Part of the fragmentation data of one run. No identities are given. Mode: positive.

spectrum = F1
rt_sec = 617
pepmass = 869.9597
#mass/charge	I
523.4788	36
524.4722	27
525.4779	32
543.4869	21
570.5428	24
571.4495	24
571.4781	21
573.4763	43
574.4769	47
575.5016	38
599.5012	83
599.5327	19
601.5213	19
603.5549	19
852.7969	26
855.7129	35
855.7520	100
855.7979	34
$$$$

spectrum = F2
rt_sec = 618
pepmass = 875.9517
#mass/charge	I
263.2337	5
573.4822	5
574.4905	15
575.4966	40
576.5037	74
577.5092	100
578.5132	86
579.5240	21
580.5299	16
599.5005	9
600.5066	36
601.5093	75
602.5139	71
603.5240	15
604.5291	13
840.7397	9
858.7516	69
872.9622	6
$$$$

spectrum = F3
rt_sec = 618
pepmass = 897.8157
#mass/charge	I
311.2364	6
313.2731	10
314.2738	5
549.4866	14
550.4897	21
551.5026	68
552.5055	100
575.4980	13
576.5064	21
577.5163	13
578.5215	23
598.4898	9
599.5021	8
600.5046	9
623.5021	29
624.5059	65
880.7460	39
894.8912	5
$$$$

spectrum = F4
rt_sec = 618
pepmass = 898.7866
#mass/charge	I
245.2262	4
261.2213	8
263.2367	11
265.2523	6
337.2734	7
339.2890	10
573.4854	5
575.5007	22
599.4978	99
601.5125	100
603.1238	7
603.5280	46
625.5156	22
627.5314	9
863.7432	19
881.7509	88
895.9021	8
898.7770	68
$$$$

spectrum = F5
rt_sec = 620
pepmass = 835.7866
#mass/charge	I
535.4712	32
536.4755	54
537.4871	47
538.4913	84
548.4725	12
549.4863	16
550.4893	29
561.4874	49
562.4907	100
563.5008	23
564.5057	44
575.5029	43
576.5067	97
577.5179	15
578.5214	36
589.5172	7
590.5193	21
818.7272	8
$$$$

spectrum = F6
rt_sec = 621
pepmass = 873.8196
#mass/charge	I
261.2220	11
313.2742	10
549.4871	11
550.4902	18
552.5057	12
573.4865	40
574.4897	65
575.5009	68
576.5037	94
577.5172	53
578.5198	79
599.5018	65
600.5047	100
601.5186	15
602.5204	31
604.5370	9
838.7355	17
856.7431	76
$$$$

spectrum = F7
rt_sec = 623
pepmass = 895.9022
#mass/charge	I
88.0750	7
550.4835	8
550.5100	6
577.5179	47
578.5243	100
580.5378	17
591.5256	15
593.8258	7
595.5355	6
596.4968	6
596.5217	7
599.5001	9
621.5574	6
622.5477	10
623.5123	6
827.6931	8
878.7295	12
878.7659	6
$$$$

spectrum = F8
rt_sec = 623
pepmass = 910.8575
#mass/charge	I
313.2591	6
563.5016	100
565.5206	68
577.5164	14
589.5211	40
591.5320	24
611.5051	22
612.6163	5
613.5176	15
623.5005	31
625.5181	11
630.6174	14
637.5140	25
651.5326	12
828.7121	13
892.8423	26
893.7594	42
903.7318	14
$$$$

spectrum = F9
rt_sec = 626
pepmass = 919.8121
#mass/charge	I
88.0769	6
613.8904	50
614.8945	100
615.8970	28
919.8149	88
$$$$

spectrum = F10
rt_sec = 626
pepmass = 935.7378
#mass/charge	I
853.7216	100
935.7462	39
$$$$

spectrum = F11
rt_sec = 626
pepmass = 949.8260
#mass/charge	I
311.2393	5
339.2864	4
602.5163	6
603.5308	62
604.5341	100
627.5339	15
628.5338	30
647.4998	9
648.5047	21
649.5218	11
650.5193	23
651.5353	6
652.5411	14
932.7805	28
$$$$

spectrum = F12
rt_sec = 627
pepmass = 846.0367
#mass/charge	I
313.2696	17
546.5566	74
546.5803	33
547.4727	100
548.4518	18
548.4921	29
549.4884	74
550.5085	21
572.4741	21
573.4859	21
574.4672	17
574.5426	25
575.4962	60
575.5290	19
600.5233	38
602.5131	21
787.5822	41
828.8184	34
$$$$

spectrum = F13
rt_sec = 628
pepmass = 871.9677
#mass/charge	I
552.5098	21
573.4673	18
573.4990	19
574.4776	27
574.5095	30
574.5919	17
575.5075	100
576.4929	24
576.5220	24
577.5269	23
597.4874	26
598.4904	49
599.5117	50
600.5164	19
836.7292	16
854.7236	44
854.8290	37
855.7498	30
$$$$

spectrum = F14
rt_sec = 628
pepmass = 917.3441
#mass/charge	I
611.8800	17
612.8838	100
613.8906	75
614.8955	11
917.3416	79
$$$$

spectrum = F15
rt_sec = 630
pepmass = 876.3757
#mass/charge	I
263.2375	4
575.5024	47
576.5049	92
577.5114	76
578.5198	86
579.5237	47
601.5175	45
602.5204	100
603.5241	59
604.5366	9
605.5411	5
858.7582	10
859.7623	16
$$$$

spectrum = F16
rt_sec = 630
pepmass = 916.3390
#mass/charge	I
610.8726	13
611.8776	93
612.8840	87
613.8906	42
614.8931	6
916.3344	100
$$$$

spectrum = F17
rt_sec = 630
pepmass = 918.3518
#mass/charge	I
611.8977	5
612.8851	27
613.8896	100
614.8975	27
918.3456	70
$$$$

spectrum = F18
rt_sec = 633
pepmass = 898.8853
#mass/charge	I
287.2361	4
313.2726	6
339.2880	4
551.4976	40
575.5013	15
577.5159	49
599.5045	95
601.5175	100
603.5322	22
625.5151	38
863.7423	6
881.7574	60
$$$$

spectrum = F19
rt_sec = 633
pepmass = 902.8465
#mass/charge	I
576.5070	9
577.5148	21
578.5208	34
579.5245	31
599.5016	9
600.5049	28
601.5134	56
602.5204	84
603.5250	100
604.5366	69
605.5397	74
606.5527	9
607.5541	10
627.5318	8
628.5372	28
629.5406	37
867.7696	12
885.7802	65
$$$$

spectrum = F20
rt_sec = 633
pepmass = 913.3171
#mass/charge	I
264.2680	4
565.5130	4
591.5269	30
592.5348	25
608.8572	20
609.8660	27
610.8687	16
611.8763	14
612.8824	8
613.5182	6
614.5253	6
625.5201	7
626.5256	5
894.8603	11
895.8615	11
896.7701	8
905.7489	11
913.3170	100
$$$$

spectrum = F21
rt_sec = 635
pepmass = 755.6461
#mass/charge	I
59.0626	16
147.1186	5
149.1302	4
161.1321	7
175.1516	8
203.1822	4
205.1868	4
231.2062	6
233.2189	5
243.2148	6
247.2519	7
259.2531	9
287.2803	5
369.3532	100
482.4158	7
696.5820	14
738.5413	8
755.6364	39
$$$$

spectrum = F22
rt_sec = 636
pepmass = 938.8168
#mass/charge	I
313.2506	1
577.5131	6
591.5300	20
593.5465	2
603.5402	2
605.5447	2
617.5462	5
619.5726	1
623.4956	1
625.5063	1
627.5342	3
639.5264	4
651.5283	4
653.5496	2
856.7399	14
921.7659	2
921.7984	4
938.8145	100
$$$$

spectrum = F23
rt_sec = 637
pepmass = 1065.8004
#mass/charge	I
116.9674	9
195.0359	100
577.5154	7
631.5490	11
655.5546	5
677.5692	13
697.4460	12
855.7059	9
871.6998	13
871.7426	7
877.8170	15
881.7510	20
883.7705	16
907.7786	9
1065.8074	81
$$$$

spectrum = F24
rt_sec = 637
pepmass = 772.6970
#mass/charge	I
83.0851	1
100.1130	30
184.0747	3
343.1980	12
344.1962	9
344.2244	1
369.3567	4
370.3589	2
578.5311	3
772.6947	100
$$$$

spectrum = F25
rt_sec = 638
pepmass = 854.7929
#mass/charge	I
552.5054	6
553.5074	15
554.5086	19
555.5154	11
578.5212	9
579.5233	24
580.5277	33
581.5295	23
854.7960	100
$$$$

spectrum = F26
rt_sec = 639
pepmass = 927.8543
#mass/charge	I
203.1797	9
269.2265	9
287.2373	14
288.2406	7
339.2893	9
341.3054	9
578.5192	6
603.5333	9
604.5386	16
605.5498	58
606.5536	100
625.5179	20
626.5220	40
627.5338	22
628.5378	46
654.5518	7
910.7946	38
924.8416	5
$$$$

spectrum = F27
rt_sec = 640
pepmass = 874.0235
#mass/charge	I
263.2310	5
573.4980	16
574.4893	47
574.5898	16
574.6719	4
575.5055	86
576.5041	100
576.5450	8
576.6041	8
577.5152	23
578.5190	16
599.4985	38
600.5046	63
601.5194	33
602.5222	21
856.7383	34
856.8471	15
870.9780	7
$$$$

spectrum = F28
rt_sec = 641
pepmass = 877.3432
#mass/charge	I
265.2527	6
575.5016	13
576.5049	9
577.5141	100
578.5181	62
579.5303	11
580.5334	8
603.5302	88
604.5347	52
860.7767	7
$$$$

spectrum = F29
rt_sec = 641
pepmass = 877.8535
#mass/charge	I
265.2522	7
266.2563	4
575.5005	14
576.5038	25
577.5132	92
578.5163	100
579.5300	14
580.0942	6
580.5306	20
603.5292	65
604.5328	93
606.5454	7
860.7736	20
874.9877	7
$$$$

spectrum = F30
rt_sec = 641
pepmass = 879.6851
#mass/charge	I
576.5055	4
577.5145	21
578.5208	67
579.5239	100
580.5266	78
581.5376	5
582.5403	4
603.5312	10
604.5361	37
605.5406	67
606.5439	57
862.7759	8
$$$$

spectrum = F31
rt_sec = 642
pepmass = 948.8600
#mass/charge	I
88.0771	40
89.0799	6
577.5062	10
578.5162	10
601.5128	9
603.5275	20
604.5445	16
611.8816	20
612.8767	52
613.8820	23
613.9045	7
643.9301	30
644.9379	100
645.9448	44
889.7783	14
919.8112	7
931.7515	11
931.8303	9
$$$$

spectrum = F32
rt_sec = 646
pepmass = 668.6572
#mass/charge	I
369.3518	45
370.3552	100
371.3588	75
$$$$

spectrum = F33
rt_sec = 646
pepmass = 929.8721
#mass/charge	I
577.5168	16
578.5204	26
601.5164	11
602.5192	22
603.5324	20
604.5369	39
605.5502	28
606.5526	50
627.5339	30
628.5366	60
629.5493	51
630.5523	100
631.5634	15
632.5678	29
655.5614	15
656.5674	33
894.7927	13
912.8083	59
$$$$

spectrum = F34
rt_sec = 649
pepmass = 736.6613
#mass/charge	I
88.0774	35
179.0022	2
431.2830	6
611.2462	4
632.9015	1
671.3381	1
683.5786	2
701.5782	13
719.5481	3
719.5901	2
719.6248	3
719.7175	2
736.6519	100
$$$$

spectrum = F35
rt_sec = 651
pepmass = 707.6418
#mass/charge	I
59.0628	31
147.1195	2
189.1701	2
195.0321	2
369.3515	15
370.3522	2
690.6987	2
707.6422	100
$$$$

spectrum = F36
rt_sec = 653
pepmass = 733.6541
#mass/charge	I
59.0629	100
184.0745	64
339.3099	21
369.3468	22
370.3497	43
499.4476	6
674.5430	7
$$$$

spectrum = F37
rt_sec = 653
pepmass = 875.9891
#mass/charge	I
575.5027	48
576.5062	89
577.5171	49
578.5231	78
579.5337	4
601.5165	43
602.5216	100
603.5352	11
604.5410	11
858.7672	18
$$$$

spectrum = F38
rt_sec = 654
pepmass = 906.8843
#mass/charge	I
577.5179	25
578.5226	22
579.5253	21
603.5344	30
604.5366	73
605.5416	93
606.5509	97
607.5545	100
608.5695	9
609.5706	9
631.5648	7
632.5692	23
633.5743	39
889.8132	14
903.9273	6
$$$$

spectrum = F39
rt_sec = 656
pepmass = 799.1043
#mass/charge	I
217.0181	52
411.0471	100
605.0703	44
799.1084	18
$$$$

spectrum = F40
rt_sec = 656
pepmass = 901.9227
#mass/charge	I
577.5186	5
578.5198	6
600.5117	5
601.5162	47
602.5209	100
602.6230	20
603.5325	27
604.5359	55
628.5391	7
881.7472	5
884.7753	21
$$$$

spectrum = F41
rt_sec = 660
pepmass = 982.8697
#mass/charge	I
577.5147	2
599.5024	4
601.5168	3
603.5320	2
605.5477	4
627.5366	1
629.5526	1
631.5617	1
655.5559	1
657.5725	1
659.5997	1
681.5808	4
683.5922	10
685.6138	9
687.6300	1
709.6143	3
965.8522	10
982.8717	100
$$$$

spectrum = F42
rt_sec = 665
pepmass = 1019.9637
#mass/charge	I
369.3504	100
737.6914	6
937.8156	40
$$$$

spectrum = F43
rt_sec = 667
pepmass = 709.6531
#mass/charge	I
59.0633	26
133.0889	1
195.0372	3
217.0191	1
369.3512	4
410.3782	1
594.5849	2
649.5602	2
649.5986	2
692.5025	2
692.6407	2
700.9327	4
701.4305	2
709.6552	100
$$$$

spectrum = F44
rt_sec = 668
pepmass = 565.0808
#mass/charge	I
195.0356	28
310.9982	7
329.0062	13
371.0551	100
565.0786	8
$$$$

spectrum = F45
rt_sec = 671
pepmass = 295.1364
#mass/charge	I
116.9682	59
134.9780	7
195.0357	100
237.0828	97
295.1363	4
$$$$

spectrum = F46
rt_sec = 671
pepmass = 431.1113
#mass/charge	I
116.9678	18
195.0361	71
237.0835	100
431.1134	9
$$$$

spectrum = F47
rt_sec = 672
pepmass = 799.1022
#mass/charge	I
217.0180	71
393.0372	4
411.0470	100
587.0601	6
605.0767	31
799.1033	17
$$$$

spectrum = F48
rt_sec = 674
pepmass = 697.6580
#mass/charge	I
59.0632	36
147.1138	3
327.2285	3
369.3642	3
370.3488	4
397.3835	37
398.3879	62
580.5146	9
580.5336	6
580.5612	7
582.5417	43
582.5817	9
638.1531	6
680.3939	3
680.4233	3
680.4651	8
680.5219	4
697.6556	100
$$$$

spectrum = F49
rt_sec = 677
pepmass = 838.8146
#mass/charge	I
537.5172	21
551.4951	17
565.5505	100
579.5399	13
593.5906	5
761.5010	6
773.5500	8
778.5894	5
778.6241	7
821.8010	8
$$$$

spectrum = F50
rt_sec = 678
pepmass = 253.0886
#mass/charge	I
59.0631	45
116.9686	77
134.9785	7
195.0365	100
253.0891	12
$$$$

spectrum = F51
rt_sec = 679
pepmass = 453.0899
#mass/charge	I
217.0180	34
259.0648	100
453.0937	28
$$$$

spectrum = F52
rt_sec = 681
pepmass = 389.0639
#mass/charge	I
116.9684	29
134.9787	4
195.0366	100
371.0538	20
389.0646	8
$$$$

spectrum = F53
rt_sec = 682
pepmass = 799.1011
#mass/charge	I
217.0182	56
411.0474	100
605.0745	34
799.1077	20
$$$$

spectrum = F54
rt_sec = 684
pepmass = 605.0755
#mass/charge	I
217.0171	100
411.0495	79
605.0750	13
$$$$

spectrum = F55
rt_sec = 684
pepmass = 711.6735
#mass/charge	I
59.0622	37
195.0383	2
369.3626	6
711.6836	100
$$$$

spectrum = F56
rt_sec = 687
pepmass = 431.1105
#mass/charge	I
116.9682	18
195.0359	72
237.0830	100
431.1125	10
$$$$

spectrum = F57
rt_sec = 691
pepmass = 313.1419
#mass/charge	I
59.0641	6
91.0548	85
105.0290	12
149.0229	100
187.0344	6
205.0860	24
226.9853	7
255.0879	4
256.0992	4
269.0373	20
284.0952	5
295.0865	10
296.1988	5
313.1404	34
$$$$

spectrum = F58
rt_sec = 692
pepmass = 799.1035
#mass/charge	I
217.0179	60
411.0463	100
587.0626	4
605.0718	36
799.0993	19
$$$$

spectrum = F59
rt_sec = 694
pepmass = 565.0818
#mass/charge	I
195.0342	33
310.9977	6
329.0075	15
371.0530	100
565.0833	10
$$$$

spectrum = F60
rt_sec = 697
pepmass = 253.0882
#mass/charge	I
59.0632	44
116.9687	76
134.9785	7
195.0365	100
253.0902	12
$$$$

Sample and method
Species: Homo sapiens
Clinical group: bipolar disorder (type I)
Method: positive mode QTOF
Material: fasted plasma
Title: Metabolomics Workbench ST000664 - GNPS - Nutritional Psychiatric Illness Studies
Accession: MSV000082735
